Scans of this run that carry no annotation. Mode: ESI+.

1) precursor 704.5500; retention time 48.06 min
> 97.1011,3%
> 135.1168,3%
> 184.0732,100%
> 185.0769,7%
> 266.2575,3%
> 266.2830,4%
> 267.2875,6%
> 314.2774,3%
> 339.2893,38%
> 340.2924,67%
> 341.2953,39%
> 364.2613,8%
> 365.2646,9%
> 366.2663,7%

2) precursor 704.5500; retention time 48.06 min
> 184.0257,13%
> 339.2765,17%
> 340.2778,28%
> 341.2812,19%
> 364.2690,68%
> 365.2632,100%
> 366.2615,62%
> 391.2665,5%
> 392.2657,4%
> 563.5549,6%
> 686.5860,33%

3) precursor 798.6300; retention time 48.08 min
> 184.0317,100%
> 185.0154,18%
> 185.9950,4%
> 414.2766,4%
> 657.6006,13%
> 664.5096,7%
> 675.5839,6%
> 739.5497,6%
> 755.5510,57%

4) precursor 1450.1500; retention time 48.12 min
> 444.4163,10%
> 482.2617,20%
> 579.6219,19%
> 690.7661,16%
> 692.5339,21%
> 703.4645,35%
> 704.7729,15%
> 706.6958,36%
> 718.5704,100%
> 720.7181,23%
> 730.4778,7%
> 732.6423,93%
> 733.5408,10%
> 734.7476,41%
> 744.6890,55%
> 746.7128,87%
> 747.8218,66%
> 748.5620,10%
> 758.8976,32%
> 760.7482,26%
> 817.8010,32%
> 844.6904,13%
> 845.9113,17%
> 849.5094,6%
> 913.4611,11%
> 915.7603,5%
> 928.8876,14%
> 930.9586,20%

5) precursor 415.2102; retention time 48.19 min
> 119.0730,100%
> 127.0641,7%
> 133.0365,7%
> 247.1967,5%
> 277.2431,3%
> 279.1062,5%
> 295.1401,26%
> 397.2876,18%

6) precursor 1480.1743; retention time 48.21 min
> 719.7529,4%
> 720.6415,100%
> 721.6501,3%
> 733.6669,4%
> 734.7212,28%
> 746.6489,24%
> 747.7213,6%
> 748.6624,5%
> 759.8162,3%
> 760.6457,70%
> 761.5927,4%
> 774.6510,12%
> 903.7744,4%
> 917.8087,3%
> 943.7889,7%
> 1421.2147,7%

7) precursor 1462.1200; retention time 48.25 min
> 450.2731,16%
> 692.6086,3%
> 703.1718,12%
> 716.7574,16%
> 718.7037,100%
> 720.7435,19%
> 732.9452,15%
> 742.7174,7%
> 744.1036,7%
> 744.8821,51%
> 746.6467,66%
> 758.8291,4%
> 770.6802,6%
> 772.7990,10%
> 784.7673,19%
> 842.7711,23%
> 874.9005,10%
> 928.0051,6%
> 1063.7039,19%
> 1133.5376,14%
> 1403.3529,12%

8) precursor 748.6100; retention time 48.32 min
> 184.0079,100%
> 184.9924,28%
> 186.0105,10%
> 364.2567,5%

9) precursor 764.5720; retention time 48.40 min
> 184.0208,37%
> 185.0179,9%
> 186.0404,8%
> 359.2493,11%
> 378.2791,100%
> 387.2899,45%
> 392.2913,4%
> 404.3646,5%
> 406.2971,38%
> 579.5833,5%
> 623.5272,50%
> 705.5339,3%
> 746.5942,23%

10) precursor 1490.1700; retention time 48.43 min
> 718.6583,7%
> 720.6402,40%
> 732.7228,3%
> 734.6089,3%
> 744.6376,56%
> 746.6216,100%
> 758.7523,12%
> 760.6851,12%
> 770.7274,29%
> 771.7153,3%
> 772.7550,14%
> 784.7427,5%
> 903.6274,4%
> 927.7600,7%
> 1431.2052,5%

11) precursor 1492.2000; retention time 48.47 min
> 720.6241,12%
> 732.6926,5%
> 746.6881,100%
> 747.7731,4%
> 760.7583,18%
> 772.7003,11%
> 786.7516,3%
> 929.7086,7%
> 1433.2299,4%

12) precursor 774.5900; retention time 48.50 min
> 184.0647,100%
> 185.0696,13%
> 186.0365,4%
> 390.3064,9%
> 633.6602,4%
> 731.5695,14%

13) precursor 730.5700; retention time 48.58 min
> 184.0474,11%
> 339.2858,15%
> 340.2994,23%
> 341.3097,14%
> 390.3002,59%
> 391.3017,100%
> 392.2971,63%
> 589.5993,34%
> 712.6106,27%

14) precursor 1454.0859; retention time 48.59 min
> 693.6590,4%
> 707.6371,10%
> 719.6967,3%
> 720.6976,100%
> 721.6492,19%
> 722.7993,10%
> 732.6831,8%
> 733.6530,11%
> 734.6311,90%
> 735.6959,3%
> 736.7695,3%
> 746.6787,5%
> 747.5836,14%
> 748.7330,20%
> 749.6959,4%
> 761.7756,16%
> 762.6283,4%
> 891.6376,3%
> 903.7430,7%
> 916.6998,4%
> 917.8118,7%
> 1035.1851,4%
> 1395.2281,15%

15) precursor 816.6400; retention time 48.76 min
> 184.0354,100%
> 185.0162,22%
> 185.9988,5%
> 757.5813,10%

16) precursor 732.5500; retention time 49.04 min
> 184.0318,100%
> 591.6036,48%
> 634.5763,12%

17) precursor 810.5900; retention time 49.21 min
> 184.0268,13%
> 627.6012,19%
> 751.6028,100%

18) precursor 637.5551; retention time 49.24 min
> 213.1339,3%
> 289.2714,4%
> 305.2708,7%
> 307.2932,100%
> 311.2601,8%
> 581.3288,15%
> 619.5988,27%
> 620.6594,4%
> 628.9482,3%

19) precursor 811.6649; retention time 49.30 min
> 184.0116,73%
> 184.9908,7%
> 627.5736,11%
> 628.5678,17%
> 629.5618,7%
> 751.5790,8%
> 752.5636,100%
> 753.5461,47%
> 793.7222,5%
> 794.7246,9%

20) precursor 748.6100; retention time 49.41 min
> 184.0063,100%
> 185.0170,26%
> 186.0117,11%
> 364.2570,47%
> 385.2578,21%
> 390.3070,3%
> 607.6470,4%
> 730.5170,9%

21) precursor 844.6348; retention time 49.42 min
> 182.1218,19%
> 659.6952,30%
> 661.6520,5%
> 703.6387,3%
> 733.1495,3%
> 784.6843,5%
> 785.6253,100%
> 786.6948,25%
> 827.6185,5%

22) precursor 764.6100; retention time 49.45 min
> 184.0733,100%
> 185.0770,25%
> 186.0779,10%

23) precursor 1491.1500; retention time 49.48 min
> 703.7287,73%
> 718.6841,32%
> 719.6401,10%
> 720.6727,16%
> 721.6151,10%
> 731.6000,10%
> 732.7002,16%
> 733.7714,23%
> 744.7219,53%
> 745.6612,41%
> 746.7633,59%
> 747.7130,100%
> 758.6481,15%
> 759.6927,37%
> 760.8125,22%
> 761.9023,12%
> 770.6121,10%
> 771.7985,10%
> 772.7546,49%
> 773.7163,52%
> 787.6399,11%
> 788.6771,72%
> 802.8220,30%
> 886.7236,13%
> 912.6427,17%
> 928.9493,16%
> 971.7996,78%
> 1432.5326,15%

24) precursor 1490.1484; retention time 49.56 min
> 718.8541,39%
> 719.9680,4%
> 720.7438,15%
> 721.6423,3%
> 732.7079,18%
> 744.6906,63%
> 746.6677,100%
> 758.6882,29%
> 760.7328,34%
> 769.7308,4%
> 770.6880,12%
> 772.7194,40%
> 773.4733,7%
> 784.8077,4%
> 786.9105,6%
> 788.8524,4%
> 798.6908,6%
> 803.8994,3%
> 884.7130,10%
> 912.6489,7%
> 927.7380,14%
> 968.4779,4%
> 1431.1934,11%

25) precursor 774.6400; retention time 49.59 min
> 184.0323,100%
> 185.0189,17%
> 185.9949,4%
> 390.2875,5%
> 414.2799,4%
> 633.5833,12%
> 651.5958,5%
> 731.5428,58%
> 732.2451,3%

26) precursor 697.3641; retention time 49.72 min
> 305.2898,17%
> 311.3189,4%
> 323.3087,100%
> 339.9992,26%
> 641.6154,3%
> 680.2673,72%

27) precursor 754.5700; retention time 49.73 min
> 361.2759,4%
> 362.2654,7%
> 363.2685,4%
> 392.2900,15%
> 393.2902,22%
> 394.2896,13%
> 418.3052,3%
> 613.5701,100%
> 736.6026,8%

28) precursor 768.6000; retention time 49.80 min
> 184.0099,16%
> 627.5754,100%
> 628.3552,4%
> 709.5571,16%

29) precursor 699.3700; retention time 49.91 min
> 306.3349,8%
> 307.3632,8%
> 323.2886,86%
> 324.3429,37%
> 325.3038,52%
> 340.0477,11%
> 341.1102,8%
> 342.0685,18%
> 681.6693,26%
> 682.4310,100%

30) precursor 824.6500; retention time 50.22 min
> 184.0185,100%
> 185.0144,11%
> 683.6497,8%
> 765.5750,5%
> 807.5021,3%
> 824.6450,10%

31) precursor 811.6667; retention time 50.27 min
> 184.0189,100%
> 184.9752,4%
> 627.5934,8%
> 628.5746,14%
> 751.5616,45%
> 752.5739,70%
> 753.5494,4%
> 793.7227,20%

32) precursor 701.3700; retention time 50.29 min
> 184.0471,9%
> 305.3525,5%
> 306.2916,9%
> 307.3746,11%
> 323.3188,17%
> 324.3228,39%
> 325.3174,57%
> 326.3634,9%
> 327.3165,7%
> 337.2689,5%
> 338.3586,5%
> 342.0245,15%
> 343.0116,8%
> 343.9949,5%
> 363.2206,6%
> 364.2315,20%
> 365.2597,16%
> 645.4653,13%
> 682.9150,7%
> 684.2642,100%

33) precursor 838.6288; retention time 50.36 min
> 183.9992,100%
> 185.0029,5%
> 653.5816,55%
> 654.5164,4%
> 778.5894,16%
> 779.7006,6%

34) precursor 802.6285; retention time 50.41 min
> 184.0130,100%
> 184.9825,4%
> 198.0338,4%
> 385.2685,3%
> 418.2819,12%
> 603.6354,4%
> 661.6631,12%
> 679.5854,6%
> 758.6645,4%
> 759.5564,47%
> 760.5565,8%
> 784.6826,4%

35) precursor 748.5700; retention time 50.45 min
> 184.0417,13%
> 185.0507,3%
> 364.2897,6%
> 605.6464,9%
> 606.6431,13%
> 607.6213,100%
> 608.2466,5%

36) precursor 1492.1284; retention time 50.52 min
> 605.6298,21%
> 706.7705,4%
> 718.8257,3%
> 720.7197,8%
> 732.6048,41%
> 734.7701,10%
> 746.6216,100%
> 747.6355,8%
> 748.6910,6%
> 758.8149,4%
> 760.6061,69%
> 772.7476,12%
> 774.6726,8%
> 786.7905,7%
> 788.7441,5%
> 911.7264,3%
> 915.8152,4%
> 929.7950,6%
> 943.8480,5%
> 1433.3649,8%

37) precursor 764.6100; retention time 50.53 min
> 124.9997,5%
> 184.0732,100%
> 185.0769,26%
> 186.0775,11%

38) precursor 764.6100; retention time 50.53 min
> 184.0192,100%
> 185.0159,28%
> 186.0309,12%
> 378.2953,4%
> 623.5613,8%

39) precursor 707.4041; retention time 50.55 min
> 184.0213,100%
> 185.0164,16%
> 321.9806,27%
> 333.3159,9%
> 351.3486,30%
> 651.4889,7%
> 690.2879,35%

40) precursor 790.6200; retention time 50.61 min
> 184.0424,100%
> 185.0314,27%
> 186.0603,10%
> 385.3488,3%
> 406.3342,11%
> 506.4078,3%
> 605.6132,25%
> 649.6545,8%
> 790.6229,13%

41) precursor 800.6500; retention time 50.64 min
> 184.0061,100%
> 184.9891,21%
> 186.0492,6%
> 659.6160,7%
> 741.5215,4%
> 757.5538,29%
> 758.5655,4%

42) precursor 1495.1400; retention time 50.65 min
> 605.7920,8%
> 706.5620,12%
> 707.7493,7%
> 721.1318,5%
> 721.7780,5%
> 732.6470,20%
> 733.6843,19%
> 734.6394,100%
> 735.6572,81%
> 736.7958,4%
> 746.7886,7%
> 747.6610,7%
> 748.7588,29%
> 749.7625,13%
> 760.8496,94%
> 761.6802,74%
> 762.7642,8%
> 763.7989,15%
> 774.7803,15%
> 775.7541,13%
> 788.7776,16%
> 789.7557,24%
> 819.8058,4%
> 846.8615,3%
> 918.8641,5%
> 943.5808,5%
> 944.8386,5%
> 1436.2955,13%

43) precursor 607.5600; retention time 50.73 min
> 247.2140,5%
> 248.2119,6%
> 265.2345,25%
> 266.2306,26%
> 267.2439,14%
> 268.2435,8%
> 321.2837,3%
> 322.2661,5%
> 495.3089,7%
> 532.5715,6%
> 551.3403,100%
> 552.0297,4%

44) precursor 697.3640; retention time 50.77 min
> 305.2584,16%
> 323.2867,100%
> 340.0026,24%
> 680.2751,75%

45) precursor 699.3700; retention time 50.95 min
> 305.3816,12%
> 306.2682,7%
> 323.2967,78%
> 325.3160,58%
> 340.1169,12%
> 341.1432,7%
> 342.0205,27%
> 601.5656,3%
> 682.2466,100%
> 682.9343,6%

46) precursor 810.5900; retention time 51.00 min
> 183.9920,59%
> 625.5533,4%
> 627.5610,20%
> 669.6107,5%
> 750.6038,17%
> 751.5699,100%

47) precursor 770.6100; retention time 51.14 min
> 184.0306,100%
> 185.0206,4%
> 504.3835,4%
> 627.6551,3%
> 628.6041,8%
> 629.5884,74%
> 710.5884,11%
> 711.5752,8%
> 726.5527,11%
> 727.5570,9%

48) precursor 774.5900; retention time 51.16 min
> 184.0277,100%
> 184.9893,11%
> 385.2873,4%
> 390.2790,10%
> 633.6072,25%
> 731.5388,15%

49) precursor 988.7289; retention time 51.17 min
> 309.1657,12%
> 406.4025,7%
> 545.6306,8%
> 569.2490,6%
> 637.5251,5%
> 646.6973,19%
> 649.0977,6%
> 660.2050,6%
> 689.7673,5%
> 717.6714,8%
> 723.0980,10%
> 732.6970,7%
> 758.3818,6%
> 769.9526,10%
> 808.6960,20%
> 826.8852,8%
> 830.8226,6%
> 840.0258,13%
> 861.7932,7%
> 874.0518,6%
> 885.4004,5%
> 903.8701,7%
> 928.9581,12%
> 952.5946,10%
> 953.7645,8%
> 970.8411,100%
> 971.6971,35%
> 978.2173,19%

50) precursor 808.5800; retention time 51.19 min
> 184.0341,80%
> 390.3696,4%
> 391.3033,5%
> 537.5581,6%
> 625.5885,21%
> 628.6733,20%
> 639.6571,8%
> 646.7369,9%
> 667.6324,13%
> 748.6623,6%
> 749.5834,100%
> 750.5841,4%
> 790.6022,10%

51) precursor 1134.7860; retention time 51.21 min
> 630.6679,22%
> 648.7402,9%
> 954.8048,15%
> 972.8042,7%
> 1116.8739,100%
> 1118.2111,4%

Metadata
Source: Homo sapiens
Mass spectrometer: LTQ Orbitrap Velos
Preparation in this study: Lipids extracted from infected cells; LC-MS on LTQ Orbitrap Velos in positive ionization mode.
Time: 48 h post-infection
Strain: 2B4
Treatment: icSARS-CoV delta ORF6 mutant infection
Material: cells
Method: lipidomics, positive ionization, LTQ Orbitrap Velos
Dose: MOI 5
Study: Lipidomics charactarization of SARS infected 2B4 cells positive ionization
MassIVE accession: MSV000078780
